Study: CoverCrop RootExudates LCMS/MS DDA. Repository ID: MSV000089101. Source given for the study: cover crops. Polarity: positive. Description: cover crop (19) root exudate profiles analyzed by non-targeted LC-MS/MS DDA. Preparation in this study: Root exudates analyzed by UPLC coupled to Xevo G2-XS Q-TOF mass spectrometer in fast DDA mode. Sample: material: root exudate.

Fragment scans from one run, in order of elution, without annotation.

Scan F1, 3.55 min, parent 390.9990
81.0295:38 110.0772:38 151.1305:49 192.0335:40 219.0565:100 229.1694:47 245.9712:40 289.0849:41 327.0315:59 356.1297:37

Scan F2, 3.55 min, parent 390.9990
130.0569:98 242.9684:71 245.9702:62 245.9795:100 278.1193:98 301.1167:94 328.0251:88 349.1815:90 353.7042:64 374.1567:62

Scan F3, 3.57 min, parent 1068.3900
127.0355:21 142.0585:42 208.0925:56 233.0782:20 466.1627:23 682.1805:44 734.3093:21 935.0609:27 948.9125:30 1068.3910:100

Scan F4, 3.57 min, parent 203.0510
81.0731:6 131.0596:11 143.1035:6 145.0743:10 146.0771:10 161.0711:12 162.1107:6 174.0796:100 175.0878:6 189.0620:6

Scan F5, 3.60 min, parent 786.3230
140.0720:11 258.1666:29 536.1157:8 635.2458:17 650.1793:10 656.3085:19 697.0657:15 768.3454:13 779.3145:10 786.3196:100

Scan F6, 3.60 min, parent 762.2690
81.0378:3 247.1701:7 276.1238:4 441.2191:3 456.1626:3 566.0994:4 590.2833:3 616.3074:3 743.9645:4 762.2775:100

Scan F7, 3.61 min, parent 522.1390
204.0473:8 233.9952:7 263.1078:9 277.1237:10 300.0846:8 342.0977:13 360.1093:100 361.1266:14 395.0454:8 464.2797:8

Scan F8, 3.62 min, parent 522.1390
201.1290:11 286.1204:14 301.0871:13 342.0930:20 342.1189:7 360.1084:100 395.0716:6 434.0608:7 472.0621:7 474.2067:10

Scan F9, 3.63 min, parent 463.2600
203.1455:48 254.0709:77 255.0767:51 268.0540:56 269.0595:43 302.1867:62 314.2896:43 347.1833:100 401.0833:43 446.0609:45

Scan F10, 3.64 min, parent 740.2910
208.1347:5 254.1371:13 255.1498:5 265.1131:8 272.1486:100 273.1445:3 273.1603:11 286.9923:4 508.4784:4 538.2786:4

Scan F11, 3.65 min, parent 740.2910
226.1435:12 255.1448:12 272.1469:100 272.1572:31 273.1455:9 273.1548:28 434.2016:21 434.2227:9 525.1934:19 624.1855:10

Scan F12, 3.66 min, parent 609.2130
249.1471:46 266.0697:59 365.1468:48 398.1695:52 447.1113:100 447.1704:46 491.0588:48 491.4876:46 526.1136:46 539.1161:54

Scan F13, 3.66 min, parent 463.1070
131.0547:100 168.1396:58 239.1208:72 241.1663:64 276.1407:66 301.0747:72 332.1211:66 381.2206:62 388.0345:76 428.1929:72

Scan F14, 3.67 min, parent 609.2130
167.8614:57 320.1153:59 347.0140:100 429.2326:59 456.1789:64 470.5186:57 504.2271:64 538.2652:91 547.1356:73 593.3140:55

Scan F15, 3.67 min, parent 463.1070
128.1112:51 139.0347:49 166.0551:74 267.0814:100 378.1511:54 382.2016:51 399.7252:66 427.2007:80 431.1301:83 463.1101:78

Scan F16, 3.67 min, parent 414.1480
172.1105:45 173.1258:55 173.1411:100 181.0702:78 224.0534:43 253.1556:39 282.0888:41 312.9885:39 357.1062:52 371.2354:72

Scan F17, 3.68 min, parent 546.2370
178.9834:16 199.1042:18 215.1424:19 278.1655:13 370.1904:12 384.2049:100 386.2010:15 441.1591:25 482.2312:29 513.7554:14

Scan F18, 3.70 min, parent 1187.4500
479.1179:6 526.7363:6 971.5897:7 991.7921:8 1012.2902:6 1015.3355:7 1057.7491:8 1071.4128:8 1182.4141:8 1187.4412:100

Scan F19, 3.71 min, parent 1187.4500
253.0671:30 869.2576:34 914.1419:28 966.6439:31 997.3148:26 1025.6654:60 1082.0457:52 1115.8660:29 1134.1720:56 1187.4548:100

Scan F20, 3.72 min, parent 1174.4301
327.2123:56 618.2264:66 633.2217:55 670.2668:68 727.8928:73 788.2880:49 993.3051:66 1060.0961:52 1092.8542:45 1174.4456:100

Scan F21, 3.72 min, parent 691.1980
132.1096:10 251.0986:7 269.1641:8 529.2675:11 572.2499:12 577.8649:6 614.1128:8 627.0760:8 650.1703:8 691.2071:100

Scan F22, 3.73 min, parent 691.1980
130.0750:6 251.1084:7 264.1143:8 335.0139:4 491.1419:6 507.2002:5 569.8150:4 596.1880:5 666.3427:9 691.2025:100

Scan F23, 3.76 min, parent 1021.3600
327.1947:76 327.2069:32 328.1949:33 489.2427:22 745.2078:28 868.3127:23 907.3884:26 940.3088:25 998.3311:28 1021.3534:100

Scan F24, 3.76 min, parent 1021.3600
309.1895:10 327.1872:19 327.2013:12 490.2569:9 714.3387:8 715.7486:16 787.3077:9 847.3556:10 942.2896:7 1021.3546:100

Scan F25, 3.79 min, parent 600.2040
174.0307:80 225.0906:73 277.8796:71 325.1733:100 431.0437:73 456.0852:68 531.2793:76 547.1911:90 572.1931:71 593.7808:95

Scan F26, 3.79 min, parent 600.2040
226.0719:43 249.1087:32 269.0715:100 326.1716:51 387.2223:37 426.2242:51 427.1529:51 435.1320:63 456.1833:36 484.5311:36

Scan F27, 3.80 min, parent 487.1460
195.0723:33 239.0894:40 259.1463:100 273.0832:39 326.1871:49 389.2031:47 443.1472:49 443.1688:47 470.2290:58 487.1402:38

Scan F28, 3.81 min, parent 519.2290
114.0615:14 141.0622:16 282.0751:26 295.0952:15 318.1174:24 335.0800:15 339.1987:28 357.2036:100 366.1131:19 402.2159:28

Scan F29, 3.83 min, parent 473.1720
103.0383:35 133.0868:57 239.0861:36 252.0925:51 262.1686:100 271.0919:50 415.1447:40 416.1620:36 419.1404:46 432.0530:43

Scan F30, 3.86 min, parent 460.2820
103.0399:20 147.0754:20 191.0936:11 194.0953:36 194.1043:100 252.9871:9 302.0459:12 364.2387:21 371.1049:11 396.0366:16

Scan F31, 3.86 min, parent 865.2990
127.0361:8 366.1751:8 377.1505:6 392.1293:8 520.8338:6 605.9418:5 720.9565:10 777.2026:8 849.2933:11 865.2931:100

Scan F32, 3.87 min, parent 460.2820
147.0491:3 194.1050:100 195.1090:11 213.0151:3 216.0309:5 216.0608:3 300.0724:4 321.1039:4 347.0960:3 419.0989:5

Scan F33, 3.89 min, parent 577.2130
187.8612:77 263.1486:70 272.1082:65 284.1019:51 377.2090:49 384.1099:49 399.1156:60 430.2245:53 483.1400:100 559.2447:67

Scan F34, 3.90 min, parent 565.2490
287.0551:100 287.0750:36 288.0598:54 290.1161:31 339.0629:42 410.1016:20 410.3005:34 462.0387:26 521.3630:26 553.2389:28

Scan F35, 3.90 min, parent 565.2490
287.0514:100 287.0746:32 288.0600:71 302.0049:59 376.0515:34 433.1278:58 491.2272:32 520.3361:41 521.3609:36 530.1819:33

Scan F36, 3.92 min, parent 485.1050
114.0924:100 227.1726:15 227.1820:17 228.1599:24 228.1749:24 339.2784:14 340.2638:21 341.2426:26 342.2649:20 358.0728:61

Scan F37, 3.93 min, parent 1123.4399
818.3521:7 923.8307:22 958.9987:10 974.7814:15 974.9021:8 991.1798:11 1012.7201:15 1064.3428:7 1116.0955:11 1123.4489:100

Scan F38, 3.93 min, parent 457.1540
124.0369:28 132.0378:30 312.2704:26 317.9994:23 332.0948:77 332.1086:100 351.3137:23 358.0721:99 358.0845:92 414.1080:26

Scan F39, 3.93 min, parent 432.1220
95.0621:9 166.0734:100 166.0805:54 179.0072:26 221.0483:23 279.0928:9 334.0451:9 349.1583:13 354.9348:10 386.1548:9

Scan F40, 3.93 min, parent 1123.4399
85.0281:29 145.0532:59 398.9849:32 860.6432:36 881.4765:43 1014.3691:48 1063.7747:33 1088.8896:32 1106.2838:39 1118.6155:100

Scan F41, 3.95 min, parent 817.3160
145.0546:12 351.1454:6 380.1738:5 394.1783:6 462.6888:5 584.6125:11 641.4045:6 663.6512:6 792.0781:15 817.3266:100

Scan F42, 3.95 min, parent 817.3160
282.1667:32 405.0970:82 434.9376:28 466.1587:40 509.1393:46 511.2368:100 522.5422:29 614.2102:38 632.1009:28 654.0090:77

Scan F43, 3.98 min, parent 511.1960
174.0361:24 203.0582:49 257.0976:20 272.2142:40 331.1542:28 331.1713:100 332.2101:20 356.1781:21 422.6600:32 464.0692:20

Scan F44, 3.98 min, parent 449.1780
120.0903:87 123.0479:39 130.0411:29 130.0555:32 134.0987:34 234.0198:91 245.1151:30 269.0534:33 275.1086:100 308.0952:36

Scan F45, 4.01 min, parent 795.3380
290.8627:6 327.1798:25 327.1965:100 328.1946:18 345.1142:7 489.2393:25 712.9761:6 770.2639:7 777.3338:6 795.3438:7

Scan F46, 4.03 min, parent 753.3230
145.0547:6 253.0744:7 267.1772:6 285.1834:100 286.1902:16 429.2216:9 439.2687:6 447.2413:29 610.2344:6 751.3475:10

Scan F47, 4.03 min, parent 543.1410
167.0842:12 277.0955:15 353.9866:17 367.1759:19 397.2367:12 399.1560:26 405.4444:24 497.2306:100 497.2563:13 498.2373:22

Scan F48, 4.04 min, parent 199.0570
72.9382:7 72.9893:5 116.9266:5 116.9743:10 116.9814:5 156.0719:7 169.0759:43 170.0847:100 171.0853:17 171.0952:17

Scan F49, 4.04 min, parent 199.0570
72.9381:19 72.9893:7 96.9593:10 115.0610:7 116.9804:25 117.9362:9 169.0762:47 170.0849:100 171.0833:10 171.0917:10

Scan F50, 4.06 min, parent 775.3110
146.0591:48 223.1333:38 263.0995:55 410.2457:44 450.1041:100 598.6954:88 623.7361:44 665.1509:38 709.3782:77 760.4005:38

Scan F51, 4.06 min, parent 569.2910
230.9991:75 263.0784:74 339.2775:48 408.8065:72 417.7486:54 439.9765:43 455.1346:93 457.1086:61 458.1409:82 551.2241:100

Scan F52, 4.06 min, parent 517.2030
87.0490:36 103.0431:70 239.1198:46 271.0576:43 331.0998:48 372.1368:100 413.1297:57 425.7467:76 430.1870:46 467.1248:43

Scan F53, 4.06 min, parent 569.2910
132.0428:47 227.0990:68 270.1751:48 341.2346:48 407.0714:100 408.2284:58 445.0280:75 470.3672:62 504.9742:60 552.4203:47

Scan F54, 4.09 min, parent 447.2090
127.0413:6 210.0374:8 231.1526:6 249.1683:13 250.1655:5 267.1722:100 268.1748:9 285.1821:89 286.1819:13 328.9970:6

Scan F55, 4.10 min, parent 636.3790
189.0400:79 219.0502:100 292.0688:100 350.2203:84 379.1986:76 382.1675:74 441.1158:74 453.7712:74 491.2740:87 618.2866:92

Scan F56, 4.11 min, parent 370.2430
113.1204:23 114.0981:22 147.0968:23 161.0002:23 223.1620:29 268.2101:26 317.2295:61 335.2320:22 352.1916:27 352.2664:100

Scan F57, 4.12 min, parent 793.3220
175.1267:15 325.1684:20 325.1817:100 326.1770:21 487.2324:25 488.2258:14 488.2539:16 632.2880:10 682.1395:13 793.3329:10

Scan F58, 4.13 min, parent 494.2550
226.0982:71 259.1498:29 279.0936:52 323.1335:36 336.1015:29 365.9296:29 380.2468:100 380.2590:60 397.1635:30 451.2573:38

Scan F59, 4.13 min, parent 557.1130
132.0073:38 312.1686:47 349.0347:100 353.0907:43 389.0810:99 395.0503:41 423.2745:54 466.6916:50 490.2015:91 539.4110:77

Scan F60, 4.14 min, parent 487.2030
218.0500:8 251.1551:11 308.1694:10 325.1790:100 326.1750:16 330.0455:13 355.0758:10 388.1096:9 442.2555:8 443.0365:8
